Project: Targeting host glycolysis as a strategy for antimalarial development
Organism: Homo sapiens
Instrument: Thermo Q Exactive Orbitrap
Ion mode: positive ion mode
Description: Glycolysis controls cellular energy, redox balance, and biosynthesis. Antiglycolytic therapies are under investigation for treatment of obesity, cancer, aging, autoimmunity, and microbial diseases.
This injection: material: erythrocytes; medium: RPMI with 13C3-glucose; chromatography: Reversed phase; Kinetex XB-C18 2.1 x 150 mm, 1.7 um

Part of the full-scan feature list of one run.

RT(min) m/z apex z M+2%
1.20 356.185 5.9e5 - -
1.20 149.060 5.8e5 - -
1.20 111.117 5.6e5 - -
1.20 199.169 5.4e5 - -
1.20 472.081 4.6e5 - -
1.20 327.994 4.6e5 - -
1.20 349.616 4.4e5 - -
1.20 102.092 4.2e5 - -
1.20 236.992 4.1e5 - -
1.20 163.076 4.0e5 - -
1.21 144.102 3.2e7 - -
1.21 160.133 1.1e7 1 -
1.21 100.076 5.3e6 - -
1.21 149.024 2.0e6 - -
1.21 244.079 1.6e6 - -
1.21 186.113 1.4e6 - -
1.21 260.053 1.1e6 - -
1.21 188.128 8.9e5 - -
1.21 159.113 7.4e5 - -
1.21 386.160 6.5e5 - -
1.21 99.081 6.1e5 - -
1.21 128.951 6.0e5 - -
1.21 113.964 6.0e5 - -
1.21 279.159 5.8e5 - -
1.21 175.108 4.9e5 - -
1.21 112.062 4.5e5 - -
1.21 533.125 4.1e5 - -
1.21 84.082 4.0e5 - -
1.22 204.123 3.0e7 1 -
1.22 72.082 1.7e7 1 -
1.22 148.061 7.2e6 - -
1.22 134.027 5.0e6 - -
1.22 230.096 4.8e6 - -
1.22 192.160 3.5e6 - -
1.22 203.139 1.9e6 - -
1.22 262.129 1.9e6 - -
1.22 246.091 1.3e6 - -
1.22 189.124 5.2e5 - -
1.23 79.022 2.5e9 - -
1.23 132.102 2.1e8 1 -
1.23 182.081 3.3e7 1 2
1.23 123.056 2.6e7 1 -
1.23 150.059 2.4e7 - -
1.23 241.155 1.5e7 1 -
1.23 136.076 1.3e7 - -
1.23 229.155 9.5e6 1 -
1.23 165.055 7.7e6 - -
1.23 218.139 6.9e6 - -
1.23 123.044 5.1e6 - -
1.23 133.032 4.7e6 - -
1.23 87.101 3.6e6 - -
1.23 890.648 2.8e6 - -
1.23 375.224 2.4e6 - -
1.23 104.054 2.3e6 - -
1.23 262.165 1.5e6 - -
1.23 890.883 1.4e6 - -
1.23 215.139 8.3e5 - -
1.23 754.256 7.2e5 - -
1.23 194.118 6.3e5 - -
1.24 101.004 5.0e7 1 4
1.24 81.026 6.1e6 - -
1.24 116.978 4.4e6 - -
1.24 137.002 4.4e6 - -
1.24 210.116 3.7e6 - -
1.24 179.017 3.3e6 - -
1.24 507.355 1.9e6 - -
1.24 756.501 1.7e6 - -
1.24 890.468 1.4e6 - -
1.24 145.988 1.3e6 - -
1.25 166.087 7.2e6 1 -
1.25 688.457 5.9e6 - -
1.25 120.081 5.8e6 1 -
1.25 658.612 5.6e6 - -
1.25 797.318 4.2e6 - -
1.25 188.071 2.6e6 - -
1.25 890.825 2.5e6 - -
1.25 414.216 2.4e6 - -
1.25 205.098 2.0e6 - -
1.25 796.791 1.8e6 - -
1.25 842.002 1.5e6 - -
1.25 794.741 1.5e6 - -
1.25 841.783 1.4e6 - -
1.25 719.147 1.2e6 - -
1.25 398.242 1.1e6 - -
1.25 720.436 1.0e6 - -
1.25 720.662 8.0e5 - -
1.25 685.865 7.3e5 - -
1.25 83.017 6.0e5 - -
1.26 797.160 7.5e6 - -
1.26 757.402 6.9e6 - -
1.26 841.113 3.7e6 - -
1.26 841.669 3.0e6 - -
1.26 688.366 2.9e6 - -
1.26 757.603 2.2e6 - -
1.26 658.482 2.0e6 - -
1.26 720.429 1.5e6 3 -
1.26 631.337 1.4e6 - -
1.26 755.103 1.2e6 - -
1.26 720.525 1.2e6 - -
1.26 838.830 1.1e6 - -
1.26 718.569 9.4e5 - -
1.26 722.193 9.0e5 - -
1.26 722.288 7.6e5 - -
1.26 176.009 7.3e5 - -
1.26 839.169 6.9e5 - -
1.26 753.749 6.8e5 - -
1.26 656.828 6.6e5 - -
1.27 757.302 8.1e6 - -
1.27 757.502 4.5e6 - -
1.27 658.568 3.6e6 - -
1.27 841.056 2.9e6 - -
1.27 798.002 1.8e6 - -
1.27 756.552 1.7e6 - -
1.27 796.268 1.3e6 - -
1.27 838.946 9.8e5 - -
1.27 792.316 9.6e5 - -
1.27 754.898 8.0e5 - -
1.27 796.053 7.6e5 - -
1.27 753.804 6.4e5 - -
1.28 721.098 4.3e6 - -
1.28 721.576 1.7e6 - -
1.28 754.304 1.2e6 - -
1.28 794.052 1.1e6 - -
1.28 688.867 1.1e6 - -
1.28 720.621 9.1e5 - -
1.28 794.684 9.1e5 - -
1.29 658.655 4.7e6 - -
1.29 658.699 3.9e6 - -
1.29 658.743 3.8e6 - -
1.29 688.822 2.7e6 2 -
1.29 631.170 1.7e6 - -
1.29 796.107 1.4e6 - -
1.29 689.276 1.2e6 - -
1.29 796.316 9.6e5 - -
1.29 841.891 8.5e5 3 -
1.29 794.947 8.2e5 - -
1.30 757.202 7.7e6 - -
1.30 688.640 7.0e6 - -
1.30 841.558 4.5e6 - -
1.30 796.895 4.1e6 1 -
1.30 757.051 2.9e6 - -
1.30 687.683 1.2e6 - -
1.30 687.864 1.1e6 - -
1.30 796.369 1.1e6 - -
1.30 842.116 1.0e6 - -
1.30 756.703 8.4e5 - -
1.30 719.858 8.2e5 - -
1.31 797.107 1.3e7 - -
1.31 757.252 1.0e7 - -
1.31 841.391 8.8e6 1 -
1.31 841.335 8.4e6 1 -
1.31 721.336 8.4e6 - -
1.31 841.223 8.1e6 1 -
1.31 721.432 7.1e6 - -
1.31 757.151 6.2e6 - -
1.31 721.145 5.9e6 3 -
1.31 797.265 5.4e6 - -
1.31 757.452 5.1e6 - -
1.31 688.412 4.6e6 1 -
1.31 796.843 3.5e6 1 -
1.31 688.776 3.1e6 - -
1.31 658.525 2.9e6 - -
1.31 797.425 2.8e6 - -
1.31 721.526 2.5e6 - -
1.31 756.602 1.7e6 - -
1.31 120.048 1.7e6 - -
1.31 692.003 1.3e6 - -
1.31 756.753 9.9e5 - -
1.31 755.250 9.0e5 - -
1.31 659.394 8.5e5 - -
1.31 687.959 8.4e5 - -
1.31 718.477 8.2e5 - -
1.31 758.304 7.5e5 - -
1.31 719.284 7.3e5 - -
1.31 837.447 6.6e5 - -
1.32 81.018 7.5e7 - -
1.32 721.192 8.9e6 - -
1.32 797.054 8.7e6 - -
1.32 721.241 8.6e6 - -
1.32 757.352 8.6e6 - -
1.32 797.002 8.6e6 - -
1.32 841.168 8.5e6 1 -
1.32 796.949 8.3e6 - -
1.32 721.288 8.2e6 - -
1.32 688.503 7.3e6 - -
1.32 797.213 6.9e6 1 -
1.32 688.594 6.5e6 - -
1.32 757.101 4.7e6 1 -
1.32 721.050 2.8e6 1 -
1.32 658.439 2.5e6 - -
1.32 841.001 2.2e6 - -
1.32 658.828 1.8e6 - -
1.32 247.144 1.5e6 - -
1.32 756.954 1.3e6 1 -
1.32 631.380 1.2e6 - -
1.32 793.262 1.0e6 - -
1.32 631.127 1.0e6 - -
1.32 794.630 9.4e5 - -
1.32 838.890 8.7e5 - -
1.32 656.091 8.3e5 - -
1.32 797.685 7.5e5 - -
1.33 841.279 7.7e6 - -
1.33 721.384 7.0e6 - -
1.33 841.446 6.1e6 - -
1.33 841.502 5.6e6 - -
1.33 688.685 4.7e6 - -
1.33 688.730 3.8e6 2 -
1.33 376.260 3.5e6 - -
1.33 757.553 3.5e6 - -
1.33 688.321 2.8e6 - -
1.33 721.003 2.1e6 - -
1.33 840.391 1.6e6 - -
1.33 631.212 1.5e6 - -
1.33 840.556 1.3e6 - -
1.33 687.727 1.3e6 - -
1.33 658.914 1.2e6 - -
1.33 721.669 1.2e6 - -
1.33 687.774 1.0e6 - -
1.33 728.910 1.0e6 - -
1.33 721.859 9.3e5 - -
1.33 753.700 9.3e5 - -
1.33 689.456 7.5e5 - -
1.33 719.567 6.2e5 - -
1.33 838.613 5.8e5 - -
1.35 79.022 3.1e9 - -
1.35 688.548 7.3e6 - -
1.35 797.372 3.2e6 - -
1.35 890.647 2.5e6 - -
1.35 757.002 2.4e6 1 -
1.35 890.705 2.3e6 - -
1.35 631.253 1.9e6 - -
1.35 890.767 1.6e6 - -
1.35 688.276 1.6e6 - -
1.35 890.941 1.6e6 - -
1.35 758.055 1.4e6 - -
1.35 720.573 1.3e6 - -
1.35 631.296 1.3e6 - -
1.35 796.212 1.3e6 - -
1.35 685.956 1.3e6 - -
1.35 719.377 1.1e6 - -
1.35 657.742 1.1e6 - -
1.35 840.448 9.7e5 - -
1.35 840.163 9.3e5 3 -
1.35 840.611 8.5e5 - -
1.36 81.018 1.7e8 - -
1.36 393.286 1.6e6 - -
1.36 890.589 1.6e6 - -
1.36 890.532 1.4e6 - -
1.36 797.949 1.4e6 - -
1.36 721.622 1.4e6 - -
1.36 658.873 1.1e6 - -
1.36 722.144 1.1e6 - -
1.36 757.848 9.3e5 - -
1.36 248.927 7.6e5 - -
1.36 761.199 7.2e5 - -
1.37 841.726 2.0e6 - -
1.37 890.885 1.6e6 - -
1.37 720.478 1.1e6 - -
1.38 79.022 3.6e9 - -
1.38 159.031 1.9e7 1 -
1.38 658.786 2.9e6 - -
1.38 421.318 1.2e6 - -
1.38 756.653 1.1e6 - -
1.38 160.497 1.0e6 - -
1.38 793.105 6.8e5 - -
1.39 81.018 1.8e8 - -
1.39 158.035 3.3e6 - -
1.39 157.028 1.3e6 - -
1.39 659.217 5.8e5 - -
1.40 687.636 4.9e5 - -
1.41 79.003 1.2e6 - -
1.41 209.965 1.2e6 - -
1.41 754.297 6.0e5 - -
1.42 134.045 1.1e7 - -
1.42 82.021 4.5e6 1 -
1.42 287.978 1.5e6 - -
1.42 891.061 6.0e5 - -
1.42 137.504 5.5e5 - -
1.43 157.035 1.9e8 1 1
1.43 80.021 3.1e7 - -
1.43 137.002 6.5e6 - -
1.43 146.007 2.0e6 - -
1.43 176.009 1.7e6 - -
1.43 308.973 1.2e6 - -
1.43 890.589 1.1e6 - -
1.43 138.000 9.9e5 - -
1.43 83.017 8.9e5 - -
1.43 232.956 7.6e5 - -
1.43 161.027 6.2e5 - -
1.44 79.022 3.7e9 1 5
1.44 230.959 1.9e6 - -
1.44 88.040 1.8e6 - -
1.44 310.970 8.0e5 - -
1.44 102.007 7.4e5 - -
1.44 473.120 6.1e5 - -
1.44 107.001 5.4e5 - -
1.45 74.061 4.0e6 - -
1.45 88.077 1.0e6 - -
1.45 76.040 8.5e5 - -
1.45 841.055 7.9e5 - -
1.45 85.077 7.5e5 - -
1.45 101.072 7.0e5 - -
1.45 631.417 4.7e5 - -
1.46 154.994 8.4e5 - -
1.46 76.040 5.9e5 - -
1.46 155.991 4.6e5 - -
1.46 427.095 4.2e5 - -
1.47 144.988 9.5e6 - -
1.47 256.960 4.8e6 - -
1.47 246.931 4.4e6 - -
1.47 150.951 4.0e6 - -
1.47 153.489 3.5e6 - -
1.47 245.968 3.2e6 - -
1.47 146.986 2.6e6 - -
1.47 116.035 1.3e6 - -
1.47 213.963 1.2e6 - -
1.47 240.988 1.1e6 - -
1.47 293.926 1.1e6 - -
1.47 154.487 1.0e6 - -
1.47 74.025 8.9e5 - -
1.47 228.965 8.4e5 - -
1.47 260.956 8.3e5 - -
1.47 135.048 7.9e5 - -
1.47 167.954 7.9e5 - -
1.47 185.993 7.7e5 - -
1.47 248.927 7.0e5 - -
1.47 191.978 6.5e5 - -
1.47 78.014 5.9e5 - -
1.47 78.998 5.5e5 - -
1.47 97.996 5.3e5 - -
1.47 285.894 5.1e5 - -
1.47 168.962 5.1e5 - -
1.47 252.924 5.0e5 - -
1.47 215.958 4.7e5 - -
1.47 130.159 4.3e5 - -
1.48 273.963 7.1e6 - -
1.48 145.988 4.5e6 - -
1.48 167.487 3.9e6 - -
1.48 281.900 2.8e6 - -
1.48 263.934 2.6e6 - -
1.48 291.929 2.2e6 - -
1.48 178.946 1.5e6 - -
1.48 250.928 1.4e6 - -
1.48 258.961 1.4e6 - -
1.48 184.995 1.3e6 - -
1.48 65.995 1.3e6 - -
1.48 144.490 1.0e6 - -
1.48 265.931 1.0e6 - -
1.48 275.958 1.0e6 - -
1.48 143.990 7.3e5 - -
1.48 152.952 6.9e5 - -
1.48 297.963 5.8e5 - -
1.48 269.968 5.8e5 - -
1.48 344.885 5.7e5 - -
1.48 166.502 5.7e5 - -
1.48 168.485 5.3e5 - -
1.48 196.957 4.9e5 - -
1.48 147.984 4.5e5 - -
1.48 237.960 4.3e5 - -
1.48 230.965 4.1e5 - -
1.49 80.021 3.0e7 - -
1.49 283.897 2.0e6 - -
1.49 248.932 1.6e6 - -
1.49 186.944 9.9e5 - -
1.49 225.951 5.5e5 - -
1.49 185.965 5.2e5 - -
1.49 78.932 4.7e5 - -
1.49 287.397 4.6e5 - -
1.50 688.410 7.8e5 - -
1.50 78.993 3.9e5 - -
1.52 157.044 4.3e5 - -
1.53 123.056 7.7e6 1 -
1.53 150.059 8.5e5 - -
1.53 90.056 6.0e5 - -
1.53 757.506 5.1e5 - -
1.54 79.022 3.4e9 1 -
1.54 132.102 1.6e7 1 -
1.54 86.097 5.0e6 - -
1.54 301.958 3.7e6 1 12
1.54 182.081 1.9e6 - -
1.54 136.076 9.2e5 - -
1.54 165.055 4.9e5 - -
1.54 271.967 4.0e5 - -
1.55 131.118 7.8e6 - -
1.57 195.949 3.9e6 - -
1.57 79.003 1.4e6 - -
1.58 80.021 2.7e7 - -
1.58 100.076 6.3e6 - -
1.58 223.944 2.4e6 - -
1.58 340.871 5.0e5 - -
1.58 213.915 4.0e5 - -
1.60 162.974 7.0e5 - -
1.60 338.102 4.5e5 - -
1.61 79.022 2.9e9 - -
1.61 81.018 1.3e8 - -
1.61 757.403 5.5e5 - -
1.62 76.040 4.0e5 - -
1.63 79.022 2.8e9 - -
1.64 81.018 1.6e8 - -
1.64 93.038 8.8e5 - -
